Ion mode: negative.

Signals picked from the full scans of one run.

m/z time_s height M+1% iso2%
141.926 910 1.1e1 - -
486.292 911 1.2e1 - -
195.809 911 8.1e0 - -
136.888 911 3.3e1 - -
714.164 911 1.2e1 - -
120.903 911 1.0e1 - -
208.821 912 2.4e1 - -
183.859 912 1.3e1 - -
137.009 912 1.1e1 - -
689.503 912 7.1e0 - -
395.257 912 4.1e1 - -
135.895 912 1.7e1 - -
189.858 913 1.1e1 - -
101.931 913 2.7e1 - -
291.792 913 8.0e0 - -
127.929 914 1.0e1 - -
174.863 915 2.8e1 - -
310.748 915 1.9e1 - -
713.493 915 1.0e1 - -
162.845 915 1.0e1 - -
145.922 915 1.1e1 - -
123.901 916 1.0e1 - -
490.638 916 9.1e0 - -
308.744 916 2.6e1 - -
153.870 916 7.7e0 - -
210.823 917 1.7e1 - -
637.140 917 1.0e1 - -
925.220 918 1.5e1 - -
709.468 918 2.2e1 - -
374.710 918 1.3e1 - -
118.925 919 3.1e1 - -
294.179 919 1.2e1 - -
714.172 919 2.1e1 - -
169.871 919 1.4e1 - -
274.781 920 2.9e1 - -
201.852 920 2.5e1 - -
184.859 920 2.3e1 - -
142.934 920 9.6e0 - -
102.936 921 1.9e1 - -
341.717 921 1.1e1 - -
711.457 921 5.6e0 - -
101.929 921 3.8e1 - -
272.785 922 1.5e1 - -
127.929 922 1.0e1 - -
167.868 923 1.1e1 - -
712.483 923 8.1e0 - -
667.527 923 8.1e0 - -
102.929 924 2.0e1 - -
707.467 924 2.0e1 - -
341.707 924 1.2e1 - -
457.317 924 3.9e1 - -
208.825 924 3.0e1 - -
395.249 925 1.5e1 - -
172.862 925 1.2e1 - -
153.873 925 7.4e0 - -
197.800 925 7.1e0 - -
492.099 926 1.3e1 - -
531.102 926 1.2e1 - -
241.798 927 1.1e1 - -
308.753 927 2.0e1 - -
299.778 927 1.6e1 - -
926.220 927 1.2e1 - -
118.928 928 2.8e1 - -
760.497 928 6.1e0 - -
114.933 929 3.8e1 - -
102.935 929 1.9e1 - -
197.851 929 1.4e1 - -
273.783 929 1.1e1 - -
707.454 929 2.1e1 - -
135.893 929 1.3e1 - -
863.427 929 8.1e0 - -
627.430 930 1.6e1 - -
376.714 930 1.5e1 - -
174.865 931 3.3e1 - -
274.784 931 2.2e1 - -
125.897 931 1.3e1 - -
167.867 931 1.3e1 - -
471.314 931 9.0e0 - -
684.475 931 1.9e1 - -
390.698 931 1.3e1 - -
197.855 932 1.3e1 - -
790.541 932 6.1e0 - -
198.863 933 1.6e1 - -
172.864 933 1.2e1 - -
208.828 933 2.0e1 - -
397.240 933 8.7e0 - -
713.171 934 2.9e1 - -
372.712 934 1.2e1 - -
214.866 935 1.2e1 - -
136.889 935 3.0e1 - -
374.705 936 1.8e1 - -
685.464 936 1.0e1 - -
142.939 936 8.1e0 - -
749.484 936 8.0e0 - -
293.176 936 3.3e1 - -
308.751 937 2.5e1 - -
184.857 937 2.0e1 - -
471.326 937 1.9e1 - -
709.484 937 1.7e1 - -
325.180 938 3.8e1 - -
